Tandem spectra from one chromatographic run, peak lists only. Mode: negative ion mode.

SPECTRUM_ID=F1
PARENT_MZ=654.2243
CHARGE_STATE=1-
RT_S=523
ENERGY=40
Peak m/z, int
78.9576, 1451
112.9844, 1852
140.0105, 452
196.0379, 1603
227.2188, 281
253.2169, 9999
370.7841, 347
376.3231, 289
450.2626, 6215
479.3473, 408
480.0306, 304
481.3751, 371
518.2488, 2333
586.7753, 298
$$$$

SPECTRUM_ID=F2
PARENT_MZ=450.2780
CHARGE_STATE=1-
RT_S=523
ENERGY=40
Peak m/z, int
78.9578, 1245
140.0107, 451
196.0374, 937
214.0476, 214
253.2174, 9999
254.2209, 271
$$$$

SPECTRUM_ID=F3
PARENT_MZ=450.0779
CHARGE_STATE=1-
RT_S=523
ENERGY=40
Peak m/z, int
78.9578, 1282
140.0107, 399
196.0373, 945
253.2173, 9999
254.2204, 318
$$$$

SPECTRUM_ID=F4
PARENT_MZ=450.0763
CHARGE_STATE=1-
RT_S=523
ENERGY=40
Peak m/z, int
78.9578, 1474
140.0108, 469
196.0374, 873
214.0480, 217
253.2173, 9999
$$$$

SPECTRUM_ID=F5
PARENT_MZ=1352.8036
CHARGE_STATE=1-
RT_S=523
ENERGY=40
Peak m/z, int
140.0105, 377
196.0373, 791
253.2171, 9252
254.2207, 258
450.2624, 9999
451.2636, 423
$$$$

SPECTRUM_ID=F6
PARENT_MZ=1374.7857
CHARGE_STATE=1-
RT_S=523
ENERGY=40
Peak m/z, int
140.0106, 413
196.0374, 994
214.0481, 234
253.2170, 9999
254.2208, 344
450.2621, 4707
451.2663, 235
923.5150, 3396
924.5157, 392
$$$$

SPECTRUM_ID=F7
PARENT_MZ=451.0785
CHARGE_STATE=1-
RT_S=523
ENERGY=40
Peak m/z, int
78.9578, 1504
140.0107, 575
196.0373, 1055
214.0478, 229
253.2177, 9999
253.2430, 205
254.2206, 3120
$$$$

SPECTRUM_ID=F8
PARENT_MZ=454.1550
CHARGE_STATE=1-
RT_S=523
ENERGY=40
Peak m/z, int
78.9578, 1388
80.9620, 237
152.9948, 2125
198.0419, 215
227.0314, 333
227.2012, 9999
253.2171, 583
254.2202, 1567
255.2233, 1994
256.2260, 1293
257.2292, 627
423.2161, 253
$$$$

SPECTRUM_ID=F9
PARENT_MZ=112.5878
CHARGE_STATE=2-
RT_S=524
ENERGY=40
Peak m/z, int
61.3533, 674
68.2950, 745
68.9945, 9999
77.4306, 719
84.7412, 626
88.7515, 751
105.0528, 707
207.3009, 779
218.5800, 3423
218.6069, 3803
$$$$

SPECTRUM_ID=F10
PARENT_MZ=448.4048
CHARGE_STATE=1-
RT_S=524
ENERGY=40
Peak m/z, int
78.9579, 2968
96.9686, 2347
152.9949, 2773
174.9542, 771
196.0375, 925
246.8817, 809
253.2172, 9999
$$$$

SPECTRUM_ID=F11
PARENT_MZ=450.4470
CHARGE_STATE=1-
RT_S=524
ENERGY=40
Peak m/z, int
78.9578, 1366
140.0106, 393
196.0373, 959
214.0480, 206
253.2173, 9999
254.2207, 578
$$$$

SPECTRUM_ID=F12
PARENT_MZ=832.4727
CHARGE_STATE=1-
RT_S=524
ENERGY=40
Peak m/z, int
78.9578, 4692
96.9682, 629
152.9949, 9999
196.0378, 453
253.2168, 4135
381.2039, 5141
450.2607, 3444
$$$$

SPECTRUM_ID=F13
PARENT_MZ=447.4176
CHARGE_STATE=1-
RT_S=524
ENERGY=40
Peak m/z, int
78.9576, 1706
96.9684, 2240
106.1433, 1197
146.9599, 3010
157.1865, 1114
174.9552, 9999
238.9222, 1211
242.9435, 2912
253.2197, 1297
366.9930, 1499
370.1681, 1150
418.6705, 1179
425.2746, 1208
426.9953, 1402
$$$$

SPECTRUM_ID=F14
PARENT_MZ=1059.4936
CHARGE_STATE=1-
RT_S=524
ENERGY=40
Peak m/z, int
78.9579, 2197
140.0108, 461
196.0375, 900
214.0479, 289
253.1862, 357
253.2171, 9999
253.2484, 272
254.2209, 408
308.0006, 731
351.9893, 643
450.2622, 5473
518.2503, 1561
608.1924, 366
923.5185, 699
$$$$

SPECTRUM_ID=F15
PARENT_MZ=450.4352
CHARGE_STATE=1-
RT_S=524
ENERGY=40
Peak m/z, int
78.9578, 1362
140.0105, 436
196.0372, 870
253.2173, 9999
254.2202, 676
$$$$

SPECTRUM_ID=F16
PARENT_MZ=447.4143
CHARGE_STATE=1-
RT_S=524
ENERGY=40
Peak m/z, int
78.9577, 1509
146.9599, 5629
174.9552, 9999
242.9435, 3674
253.2187, 2607
418.8285, 1284
$$$$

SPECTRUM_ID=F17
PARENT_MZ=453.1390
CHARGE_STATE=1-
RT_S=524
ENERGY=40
Peak m/z, int
78.9578, 2722
80.9620, 815
112.9844, 1187
140.0105, 594
142.0149, 322
196.0372, 904
197.0406, 583
198.0418, 887
220.9321, 294
248.9602, 310
253.2172, 4787
254.2205, 9999
255.2234, 7919
256.2261, 5395
$$$$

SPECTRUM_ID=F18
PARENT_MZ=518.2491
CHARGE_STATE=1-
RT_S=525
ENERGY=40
Peak m/z, int
50.0290, 299
78.9578, 1495
140.0109, 479
196.0374, 1025
214.0473, 204
253.2172, 9999
254.2203, 207
450.2627, 7348
518.2478, 220
$$$$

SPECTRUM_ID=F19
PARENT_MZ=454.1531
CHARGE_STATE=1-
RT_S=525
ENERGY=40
Peak m/z, int
78.9578, 1496
152.9947, 2198
227.0319, 362
227.2013, 9999
253.2173, 305
254.2206, 737
255.2236, 839
256.2264, 585
257.2288, 258
$$$$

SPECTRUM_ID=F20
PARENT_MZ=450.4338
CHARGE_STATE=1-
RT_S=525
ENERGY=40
Peak m/z, int
78.9578, 1499
140.0106, 440
196.0373, 909
253.2174, 9999
254.2204, 811
$$$$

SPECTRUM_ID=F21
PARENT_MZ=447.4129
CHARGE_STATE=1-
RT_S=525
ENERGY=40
Peak m/z, int
52.9899, 1082
78.9576, 1020
88.0665, 953
96.9684, 1703
102.0909, 1011
146.9599, 5195
157.8272, 1084
174.9551, 9999
221.2673, 4348
242.9439, 5278
253.2171, 1750
336.6581, 1020
426.9867, 1461
$$$$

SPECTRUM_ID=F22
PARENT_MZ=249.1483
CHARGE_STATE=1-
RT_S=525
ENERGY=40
Peak m/z, int
79.9562, 1095
112.9844, 5756
189.1274, 118
205.1592, 3735
221.2561, 120
228.9891, 296
249.1500, 9999
$$$$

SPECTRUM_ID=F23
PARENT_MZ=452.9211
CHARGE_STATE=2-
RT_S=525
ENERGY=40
Peak m/z, int
78.9578, 1866
80.9619, 276
140.0108, 583
142.0148, 214
196.0374, 986
197.0408, 443
198.0419, 517
217.7035, 283
217.7307, 328
227.1997, 218
253.2172, 6445
254.2206, 6489
255.2234, 9999
256.2265, 521
$$$$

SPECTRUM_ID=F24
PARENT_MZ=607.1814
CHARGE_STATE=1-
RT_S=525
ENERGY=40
Peak m/z, int
60.9334, 1009
78.9579, 9999
152.9948, 2829
184.0490, 723
194.9152, 1302
208.9309, 1738
217.7462, 1116
233.9618, 1794
307.9997, 9047
320.3063, 832
326.0102, 1185
351.9883, 4655
414.2903, 695
491.2137, 1405
$$$$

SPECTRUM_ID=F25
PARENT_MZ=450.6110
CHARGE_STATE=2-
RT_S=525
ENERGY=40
Peak m/z, int
78.9578, 1124
140.0106, 479
196.0374, 918
214.0483, 212
253.2173, 9999
254.2204, 862
$$$$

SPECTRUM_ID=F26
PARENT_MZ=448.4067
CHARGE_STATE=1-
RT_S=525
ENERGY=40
Peak m/z, int
54.0650, 1354
78.9577, 5605
96.9683, 5727
140.0113, 2452
152.9944, 2442
220.8684, 1485
253.2181, 9999
320.0627, 1683
$$$$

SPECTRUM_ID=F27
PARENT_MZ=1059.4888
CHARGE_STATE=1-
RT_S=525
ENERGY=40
Peak m/z, int
78.9579, 2167
140.0105, 551
196.0371, 820
223.7550, 267
233.9634, 325
253.2172, 9999
253.2482, 350
254.2210, 370
307.9993, 445
351.9891, 244
450.2625, 5737
451.2646, 302
518.2505, 1787
923.5124, 962
$$$$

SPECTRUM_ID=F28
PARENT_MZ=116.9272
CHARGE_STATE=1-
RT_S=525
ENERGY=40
Peak m/z, int
99.9246, 1787
100.9248, 393
116.9278, 9999
$$$$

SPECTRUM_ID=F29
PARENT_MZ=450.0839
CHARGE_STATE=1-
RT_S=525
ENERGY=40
Peak m/z, int
78.9579, 1540
140.0107, 510
196.0373, 855
253.2174, 9999
$$$$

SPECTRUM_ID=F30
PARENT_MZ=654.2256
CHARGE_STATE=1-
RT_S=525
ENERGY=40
Peak m/z, int
78.9578, 1766
112.9846, 1809
140.0104, 533
196.0379, 1542
214.0481, 263
253.2173, 9999
253.2479, 270
254.2222, 309
264.0252, 343
450.1905, 311
450.2627, 5673
451.2641, 318
472.2436, 309
518.2495, 1794
$$$$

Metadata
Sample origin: Edwardsiella tarda
Mass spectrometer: Agilent 6470A
Treatment: exogenous L-arginine
Material: Bacterial cells
Strain: ATCC 15947
Medium: M9 minimal medium
Time: 5 h
This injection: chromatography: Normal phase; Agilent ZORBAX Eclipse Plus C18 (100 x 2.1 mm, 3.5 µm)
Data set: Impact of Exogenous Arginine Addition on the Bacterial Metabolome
